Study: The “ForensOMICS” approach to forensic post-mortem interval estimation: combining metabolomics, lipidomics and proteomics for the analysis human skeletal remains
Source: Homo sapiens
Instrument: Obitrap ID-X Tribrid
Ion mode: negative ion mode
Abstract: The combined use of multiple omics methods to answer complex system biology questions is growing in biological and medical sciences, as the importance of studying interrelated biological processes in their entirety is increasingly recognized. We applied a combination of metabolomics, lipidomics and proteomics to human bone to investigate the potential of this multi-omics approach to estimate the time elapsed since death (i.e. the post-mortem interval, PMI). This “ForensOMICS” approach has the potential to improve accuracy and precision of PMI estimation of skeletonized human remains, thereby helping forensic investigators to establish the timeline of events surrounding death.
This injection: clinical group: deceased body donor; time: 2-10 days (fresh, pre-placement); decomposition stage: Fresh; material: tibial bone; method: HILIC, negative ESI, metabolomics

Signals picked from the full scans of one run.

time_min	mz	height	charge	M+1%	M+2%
1.46	658.397	2.7e5	1	49	19
1.46	368.081	2.5e5	1	19	-
1.46	405.266	2.3e5	1	26	-
1.46	416.282	2.1e5	1	26	-
1.46	616.350	1.9e5	1	45	16
1.47	544.311	2.1e5	1	37	11
1.48	403.286	1.7e5	1	34	-
1.53	473.253	1.9e5	1	29	-
1.55	401.049	1.9e5	1	15	-
1.56	356.144	2.9e5	-	-	-
1.56	420.026	2.1e5	1	12	16
1.60	367.242	9.2e5	1	24	40
1.60	355.110	3.1e5	1	14	12
1.60	517.298	2.5e5	-	-	-
1.60	560.347	2.2e5	1	25	-
1.60	481.328	2.0e5	1	25	29
1.62	377.084	6.7e5	1	15	30
1.62	476.960	2.4e5	-	-	-
1.63	445.258	1.8e6	1	23	4
1.63	455.019	6.9e5	1	18	47
1.63	559.344	4.8e5	-	-	-
1.63	412.121	3.5e5	-	-	-
1.63	455.100	2.3e5	-	-	-
1.63	489.284	2.2e5	1	30	-
1.63	583.228	1.6e5	-	-	-
1.64	417.126	6.9e5	1	22	-
1.64	526.206	2.3e5	1	34	32
1.64	526.957	2.0e5	-	-	-
1.64	695.241	1.8e5	1	35	-
1.65	362.968	3.2e6	1	9	-
1.65	387.112	1.2e6	1	19	5
1.65	394.974	7.2e5	1	8	-
1.65	381.039	4.0e5	-	-	-
1.65	357.053	2.4e5	-	-	-
1.65	441.208	2.1e5	-	-	-
1.65	396.110	2.0e5	-	-	-
1.65	457.204	1.6e5	-	-	-
1.66	412.964	6.4e6	1	9	1
1.66	368.975	2.3e6	1	7	-
1.66	355.074	9.3e5	-	-	-
